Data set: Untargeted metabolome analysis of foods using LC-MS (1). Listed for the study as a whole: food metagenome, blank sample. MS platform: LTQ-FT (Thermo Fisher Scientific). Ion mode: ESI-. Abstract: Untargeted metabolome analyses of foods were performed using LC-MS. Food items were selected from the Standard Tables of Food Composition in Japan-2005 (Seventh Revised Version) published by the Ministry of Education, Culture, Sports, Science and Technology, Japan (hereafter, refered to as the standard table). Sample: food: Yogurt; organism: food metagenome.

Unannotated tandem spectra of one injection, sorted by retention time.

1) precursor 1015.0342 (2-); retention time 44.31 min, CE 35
971.484	999
894.781	979
1928.841	755
737.424	618
1119.354	482
997.784	432
1981.864	278
893.457	270
969.876	261
954.974	253
983.078	253
995.381	247
941.718	235
953.829	171
1937.757	168
635.252	166
1007.399	158
1138.800	144
1960.313	129
1816.425	127
1894.575	120
573.477	116

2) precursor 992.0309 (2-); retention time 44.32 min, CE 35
1011.564	999
1010.541	752
956.630	593
955.590	569
971.831	533
843.641	522
1029.605	514
1012.608	380
1028.637	312
713.441	275
984.282	231
657.521	220
1030.535	191
1027.992	149
805.398	144
957.601	143
658.488	138
1046.651	134
671.446	130
939.603	112
938.591	111
397.349	106

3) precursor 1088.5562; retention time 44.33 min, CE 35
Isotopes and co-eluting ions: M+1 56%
1071.563	999
1072.559	583
898.527	326
899.588	173
818.537	122
897.602	75
819.548	54
916.486	47
817.554	40
1054.484	36
1047.608	30
1073.560	29
1055.515	29
687.591	29
686.518	25
1029.620	21
917.551	21

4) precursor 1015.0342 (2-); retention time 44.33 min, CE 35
995.577	999
986.552	530
991.609	320
998.548	304
508.536	277
985.887	254
1120.820	243
414.410	239
581.022	220
1969.244	219
846.226	209
980.349	203
552.371	200
352.241	176
990.130	169
729.005	164
940.717	160
923.395	159
1208.364	156
474.209	156
1119.680	148
925.718	146

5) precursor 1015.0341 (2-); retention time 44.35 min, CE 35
985.817	999
971.567	864
1119.295	668
537.144	598
990.306	579
840.732	559
801.517	396
1791.460	337
942.593	325
769.815	325
874.101	316
508.574	315
999.815	297
986.732	279
997.715	274
990.958	260
1996.733	248
1076.532	241
915.948	240
981.422	222
688.717	219
1892.193	213

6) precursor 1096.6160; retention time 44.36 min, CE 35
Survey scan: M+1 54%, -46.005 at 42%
1027.589	999
998.238	840
1066.013	530
814.638	377
893.354	311
736.687	287
967.533	273
1016.657	258
949.906	231
1060.841	180

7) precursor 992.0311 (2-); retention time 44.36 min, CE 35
1011.546	999
1010.555	633
956.615	565
955.546	560
1029.511	508
971.805	498
1028.415	461
1012.516	367
843.466	348
713.418	316
657.456	278
939.591	225
844.197	193
1030.590	193
984.231	186
957.561	184
805.437	176
658.446	153
714.118	120
656.225	110
1046.540	105
1045.616	102

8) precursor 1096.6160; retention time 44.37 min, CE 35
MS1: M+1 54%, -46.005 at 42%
1079.732	999
1066.564	919
1007.171	657
999.692	419
943.403	255
780.084	242
968.772	163
1053.892	110

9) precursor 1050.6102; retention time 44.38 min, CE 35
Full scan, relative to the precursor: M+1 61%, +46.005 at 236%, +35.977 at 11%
1033.689	999
919.582	725
1008.638	494
641.560	310
726.410	261
584.489	196
709.449	137
1032.601	126
797.654	120
901.540	110
875.550	103
993.645	76
708.463	68
691.583	66
340.404	43
877.548	43
764.696	39
902.681	39
823.610	37
666.558	36
896.733	36
562.310	32

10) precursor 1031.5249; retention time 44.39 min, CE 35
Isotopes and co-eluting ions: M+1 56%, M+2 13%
967.580	999
1001.581	225
937.579	161
1013.518	63
731.449	60
638.480	43
1016.553	32
949.587	31

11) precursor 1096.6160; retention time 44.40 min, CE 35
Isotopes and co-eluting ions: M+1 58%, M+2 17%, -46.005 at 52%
998.506	999
1034.697	866
736.332	708
1065.108	695
495.211	639
1078.677	523
981.406	434
1006.622	434
1074.929	421
804.726	149

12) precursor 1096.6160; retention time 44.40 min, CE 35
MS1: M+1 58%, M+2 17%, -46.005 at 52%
700.338	999
1079.332	905
860.722	573
999.643	396
874.485	357
738.321	299
1067.557	254
893.208	201

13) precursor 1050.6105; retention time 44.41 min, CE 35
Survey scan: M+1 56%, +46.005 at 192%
1033.613	999
919.541	786
1008.614	488
726.411	285
641.507	257
584.435	215
1032.759	187
709.560	143
797.546	126
901.520	124
875.552	113
877.521	70
691.394	65
708.535	65
896.685	59
993.689	42
340.302	39
562.446	38
902.503	33
780.516	29
684.536	28
667.449	26

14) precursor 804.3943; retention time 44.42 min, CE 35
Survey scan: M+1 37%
675.402	999
773.485	310
786.453	266
560.454	141
785.754	136
774.495	107
542.472	99
760.535	81
742.341	46
487.439	46
245.228	33
657.483	29
559.829	23
716.514	22

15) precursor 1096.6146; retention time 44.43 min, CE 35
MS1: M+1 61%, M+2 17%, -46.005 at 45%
1066.350	999
734.852	494
555.352	377
980.432	242
1032.606	202
425.503	163
945.513	149

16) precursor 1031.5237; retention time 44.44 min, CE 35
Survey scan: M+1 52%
967.552	999
1001.505	221
937.652	163
1013.509	70
731.439	68
638.461	51
1016.443	40
949.622	30

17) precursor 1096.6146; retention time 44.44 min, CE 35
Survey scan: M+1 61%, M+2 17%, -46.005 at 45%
981.663	999
1067.504	602
999.963	318
1079.513	257
859.425	216
977.652	154
415.463	152

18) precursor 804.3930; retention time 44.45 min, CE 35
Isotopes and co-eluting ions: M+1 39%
675.361	999
786.283	313
773.496	204
560.422	182
487.386	96
542.449	72
774.549	70
760.561	62
742.426	57
245.180	44
657.374	31
334.278	31

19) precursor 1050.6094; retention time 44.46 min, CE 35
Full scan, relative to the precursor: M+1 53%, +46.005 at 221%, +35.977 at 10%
1033.641	999
919.539	945
1008.616	581
641.491	335
726.457	271
584.437	235
1032.811	205
709.594	149
797.537	123
875.560	123
901.500	109
708.613	75
691.449	70
877.578	60
993.584	55
510.472	47
765.546	46
340.361	45
902.553	44
896.602	44
667.458	34
833.500	31

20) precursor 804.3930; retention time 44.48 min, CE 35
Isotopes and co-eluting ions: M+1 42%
675.418	999
786.474	256
560.388	181
773.471	131
487.407	83
542.349	78
760.487	64
742.466	64
774.578	52
245.139	41
785.754	41
657.313	29
443.322	28

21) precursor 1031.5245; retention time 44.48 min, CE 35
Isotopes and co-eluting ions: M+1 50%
967.513	999
1001.501	207
937.544	151
1013.500	73
731.418	66
638.498	42
1016.434	30
949.578	26

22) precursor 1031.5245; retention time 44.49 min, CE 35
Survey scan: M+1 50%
967.621	999
968.560	548
1001.515	210
937.613	134
1002.551	120
938.618	95
731.446	72
1013.507	62
1014.555	50
638.506	45
732.440	42
1016.509	26
949.684	25
950.618	24

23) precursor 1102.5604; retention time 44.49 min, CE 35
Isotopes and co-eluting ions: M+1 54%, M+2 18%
1072.585	999
1084.505	227
1015.648	155
1042.576	129
772.440	105
1054.536	55
725.586	50
985.541	40
698.512	32
695.502	32
1010.629	24

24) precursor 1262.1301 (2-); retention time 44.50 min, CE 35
1123.179	999
1215.196	487
1186.208	207
1170.574	183
1987.567	165
580.403	91
779.622	66
1232.681	63
1620.026	63

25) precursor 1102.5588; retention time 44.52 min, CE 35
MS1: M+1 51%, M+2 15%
1072.572	999
1084.549	248
1015.544	168
1042.509	134
772.500	112
1054.559	62
725.434	46
985.635	43
698.484	34
695.522	31
802.515	24
716.517	20

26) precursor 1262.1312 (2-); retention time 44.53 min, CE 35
1240.609	999
1073.652	788
1164.634	716
1218.602	543
1903.446	443
886.868	443
1106.750	406
1798.918	383
1886.349	299
1993.663	275
1986.241	233
1962.909	212
1945.653	212
1893.881	191

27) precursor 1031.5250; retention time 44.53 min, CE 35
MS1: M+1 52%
967.565	999
968.571	739
1001.529	211
1002.535	148
937.667	137
938.588	105
731.428	75
1013.521	65
638.352	58
1014.561	57
732.413	50
667.513	29
1016.495	28
1017.503	26
949.612	25
639.499	23

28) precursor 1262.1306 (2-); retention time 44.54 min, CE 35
1225.957	999
1218.911	816
1068.892	687
1971.617	629
1023.888	583
1240.437	484
1897.193	482
1962.630	330
1977.562	291
1244.761	231
1483.969	225
1238.482	182
1970.974	156
1863.213	153
1788.692	123
1969.147	122

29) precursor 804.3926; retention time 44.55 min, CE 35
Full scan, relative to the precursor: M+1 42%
675.435	999
676.444	461
786.369	247
560.381	199
787.441	135
487.397	98
561.385	72
742.355	64
542.442	60
760.530	50
245.155	44
761.522	41
657.447	34
543.531	31
243.058	24
774.573	23
743.510	22

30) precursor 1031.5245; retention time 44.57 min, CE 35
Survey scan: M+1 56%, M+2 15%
967.569	999
968.589	785
1001.489	213
1002.618	175
938.616	119
937.555	118
731.423	71
1013.516	60
638.464	56
732.499	54
1014.588	52
950.578	35
949.605	26
668.569	21

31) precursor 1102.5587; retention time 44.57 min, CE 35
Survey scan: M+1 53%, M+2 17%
1072.578	999
1084.549	226
1015.578	143
1042.548	123
772.539	90
1054.496	50
985.566	38
698.379	34
725.525	33
695.518	27
802.452	24

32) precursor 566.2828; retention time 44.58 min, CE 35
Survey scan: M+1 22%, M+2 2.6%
548.387	999
326.288	483
435.264	251
417.323	142
239.028	95
437.342	33
536.460	20

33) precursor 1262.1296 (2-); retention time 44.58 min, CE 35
1854.109	999
1980.563	672
1172.862	427
1484.003	326
1221.256	304
1244.688	180
1900.616	141
1128.649	90
1964.099	86
1982.911	85
1883.959	81
955.838	57
1605.644	43
1855.763	39
1878.514	39

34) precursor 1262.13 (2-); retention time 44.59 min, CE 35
1227.511	999
1230.444	733
1983.728	469
701.419	464
1939.340	376
1244.482	272
819.599	249
1235.868	247
1196.556	233
1919.110	180
1997.569	165
1996.369	165
1849.559	157
1245.767	150
1988.526	150
1993.434	69
1998.197	68
1950.514	46

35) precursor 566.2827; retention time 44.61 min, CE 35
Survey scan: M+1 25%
548.325	999
326.325	529
435.252	263
417.329	127
239.126	95
373.246	25
437.406	23
255.124	21

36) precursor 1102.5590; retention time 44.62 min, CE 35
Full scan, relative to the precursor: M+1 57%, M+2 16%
1072.610	999
1073.584	699
1084.575	246
1085.537	163
1015.546	150
1042.670	128
1016.513	123
772.504	115
1043.646	101
773.472	62
725.499	55
1055.581	49
1054.581	43
698.396	36
986.597	31
716.535	30
985.616	26
802.408	24
695.393	24
1010.619	20

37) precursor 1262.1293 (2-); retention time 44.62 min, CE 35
1986.863	999
1245.009	45
1237.715	38
1052.414	34
1235.910	30
1209.832	28
1245.792	21

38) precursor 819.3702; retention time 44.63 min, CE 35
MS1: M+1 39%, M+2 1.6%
801.349	999
784.468	942
704.426	250
802.419	138
573.498	110

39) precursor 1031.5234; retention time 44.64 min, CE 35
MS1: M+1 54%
968.621	999
969.640	913
967.767	390
1002.496	268
1003.617	224
939.681	146
938.540	129
1015.584	80
732.528	69
638.376	63
733.509	55
1014.561	51
950.536	40
937.670	39
639.403	38
1018.550	37
951.606	32
731.541	25
668.484	25
1017.595	24
608.410	23
669.476	23

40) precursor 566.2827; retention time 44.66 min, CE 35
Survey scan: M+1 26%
548.395	999
326.240	434
435.322	276
417.333	131
239.087	99
353.195	28
437.360	27

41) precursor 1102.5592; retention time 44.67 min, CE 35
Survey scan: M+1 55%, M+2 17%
1072.570	999
1073.607	536
1084.534	210
1085.591	157
772.457	117
1015.591	114
1042.564	103
1043.599	90
1016.584	81
1054.523	49
725.520	41
1055.602	39
773.591	36
695.526	34
698.413	33
716.553	28
986.618	28
802.497	26
985.639	25
1010.645	22

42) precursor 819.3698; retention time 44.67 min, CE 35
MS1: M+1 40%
784.450	999
801.372	861
704.432	216
802.480	116
573.381	115

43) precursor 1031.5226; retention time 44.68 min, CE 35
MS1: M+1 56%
969.679	999
968.693	826
967.598	348
1003.529	290
1002.482	165
939.608	136
938.674	123
1015.528	123
733.404	66
732.493	59
1018.567	51
1014.704	51
639.507	51
937.597	49
731.557	35
951.557	30
668.545	28
638.447	26
950.409	26
1017.577	22

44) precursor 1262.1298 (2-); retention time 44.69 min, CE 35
1243.903	999
1914.041	879
1240.981	756
1984.748	512
1992.884	313
1191.590	306
1218.780	282
581.088	268
1995.473	210
1903.037	178
1904.219	178
1989.935	161
1232.248	113
1962.881	113
1369.621	98
1919.339	74

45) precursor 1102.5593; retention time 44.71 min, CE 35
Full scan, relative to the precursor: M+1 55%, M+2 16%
1072.622	999
1073.541	736
1084.562	250
1085.527	184
1015.513	162
1042.542	126
772.405	123
1016.521	115
1043.615	101
773.524	60
1054.517	59
725.433	53
698.558	42
1055.640	34
802.451	31
985.583	27
986.688	27
1010.624	25
716.424	24
784.530	23
1011.491	22

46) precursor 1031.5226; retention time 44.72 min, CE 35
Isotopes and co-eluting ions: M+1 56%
969.688	999
1003.501	500
968.546	378
939.644	312
1015.548	131
967.523	130
1018.495	88
951.786	79
732.403	77
985.437	55
937.431	55
942.750	45
316.316	45
970.812	44
871.420	43
638.581	38
639.857	37
787.239	36
733.173	34
715.072	33
912.624	32
640.709	28

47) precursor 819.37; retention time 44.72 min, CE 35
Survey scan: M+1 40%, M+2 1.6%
784.411	999
801.414	990
704.455	259
802.445	123
573.365	118
654.335	23

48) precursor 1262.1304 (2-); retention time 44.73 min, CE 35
1884.428	999
1108.183	939
1181.599	920
1243.558	823
1996.062	569
1212.613	565
1943.802	563
1805.805	360
1079.515	343
1187.410	317
1954.580	274
1099.450	259
1972.073	241
1932.639	225
1924.059	176
1781.266	173
1898.142	165

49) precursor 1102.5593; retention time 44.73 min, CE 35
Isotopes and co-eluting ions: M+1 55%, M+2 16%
1073.670	999
1074.659	544
1085.518	240
1086.596	154
1016.460	145
1017.541	113
1043.593	111
773.432	102
1072.890	102
1044.630	64
774.501	52
1056.598	35
699.512	35
1055.561	35
726.513	32
986.721	27
696.413	26
772.377	24
725.483	22

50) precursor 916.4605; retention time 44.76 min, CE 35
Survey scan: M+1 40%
886.479	999
898.523	151
616.326	138
617.454	27
638.504	26
599.407	23

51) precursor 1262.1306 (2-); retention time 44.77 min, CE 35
1241.611	999
1229.503	735
1837.344	403
1186.751	384
1082.221	378
1926.699	358
1243.781	252
1953.063	212
1914.065	201
1967.990	192
1970.948	170
1888.617	169
1996.525	138
1599.535	138
1932.404	138
1099.606	127
1977.049	116
1819.460	106
1817.174	85

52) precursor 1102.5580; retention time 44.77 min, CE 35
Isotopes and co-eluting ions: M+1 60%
1073.556	999
1074.549	561
1086.539	187
1085.659	166
1016.634	121
1044.693	114
1043.729	90
773.399	77
1017.711	64
774.532	60
1055.780	49
1056.675	41
772.599	29
717.536	27
699.529	27
1015.711	26
804.285	26
726.554	23
986.416	22
1011.692	21
803.472	20

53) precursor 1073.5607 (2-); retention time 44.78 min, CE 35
1173.567	999
1174.555	437
955.542	385
1052.792	325
1191.654	293
1192.650	192
924.821	168
657.371	164
794.640	157
956.620	153
1191.038	105
1175.621	86
1208.597	72
849.680	68
671.514	66
938.590	51
397.401	50
658.396	48
557.419	44
795.480	38
1020.896	37
1209.668	35

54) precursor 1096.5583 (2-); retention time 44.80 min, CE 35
1932.077	999
999.353	25
1153.409	23
933.200	21

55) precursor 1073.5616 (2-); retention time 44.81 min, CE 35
1173.595	999
955.565	440
1191.516	432
1174.624	428
1052.841	350
924.844	187
1192.661	183
794.695	175
657.419	149
956.562	132
1208.603	83
397.389	80
671.460	68
878.667	68
849.586	60
1175.594	55
938.609	53
896.561	43
624.459	39
1093.720	36
937.973	35
939.605	35

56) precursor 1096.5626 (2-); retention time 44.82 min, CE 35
1990.971	999
1153.590	862
707.266	839
1119.618	731
1061.682	707
1057.624	600
699.490	494
916.642	478
1371.893	437
1129.729	376
990.605	368
1079.723	341
1168.540	340
1033.758	315
1988.315	314
1022.705	313
999.565	239
1056.646	224
692.503	197
1890.661	197
808.445	196
1002.492	184

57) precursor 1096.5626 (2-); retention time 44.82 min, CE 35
1914.681	999
950.578	542
1192.469	327
995.985	275
1863.313	167
1078.481	132
1994.221	121
1988.671	105
1817.601	104
967.745	93
1982.652	86
1963.324	46

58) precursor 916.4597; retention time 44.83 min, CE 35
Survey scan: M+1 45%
886.488	999
616.336	182
898.466	146
638.387	32
617.331	29
599.402	26

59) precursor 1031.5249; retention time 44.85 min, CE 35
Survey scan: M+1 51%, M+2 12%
967.566	999
1001.513	229
937.640	160
731.441	72
1013.510	68
638.510	39
1016.421	34
949.682	31

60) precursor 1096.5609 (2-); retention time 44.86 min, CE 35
1945.469	999
1998.818	549
1007.215	373
1022.474	339
1053.740	337
807.958	297
1967.685	238
1886.642	220
1976.156	213
1951.750	208
1047.651	176
1977.825	175
1052.598	171
1995.734	152
1154.012	136
1079.883	130
349.318	126
395.623	124
1927.836	113
630.498	109
600.497	97
1048.285	83

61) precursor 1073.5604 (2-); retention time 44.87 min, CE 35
1173.556	999
1174.591	471
955.599	403
1052.865	340
1191.604	334
924.833	204
1192.587	163
657.448	161
794.757	156
956.575	141
1208.560	103
849.634	75
1190.734	67
878.703	67
938.683	66
671.555	56
1175.536	55
397.285	50
1209.677	41
737.372	38
551.452	35
1056.451	33

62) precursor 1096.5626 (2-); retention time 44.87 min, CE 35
1991.549	999
1994.295	183
1983.353	157
1720.416	129
839.356	124
1015.867	111
1960.620	104
624.342	93
1947.740	76
866.877	71
1077.495	62
1985.973	57
1863.881	51
1353.959	40
1987.299	37
1066.309	32
1905.723	31
1892.284	28
1525.527	28
1573.081	23

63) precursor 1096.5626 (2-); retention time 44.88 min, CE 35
1994.116	999
990.505	49
1153.869	40
1185.849	29
818.975	28
1960.122	21
1929.038	20
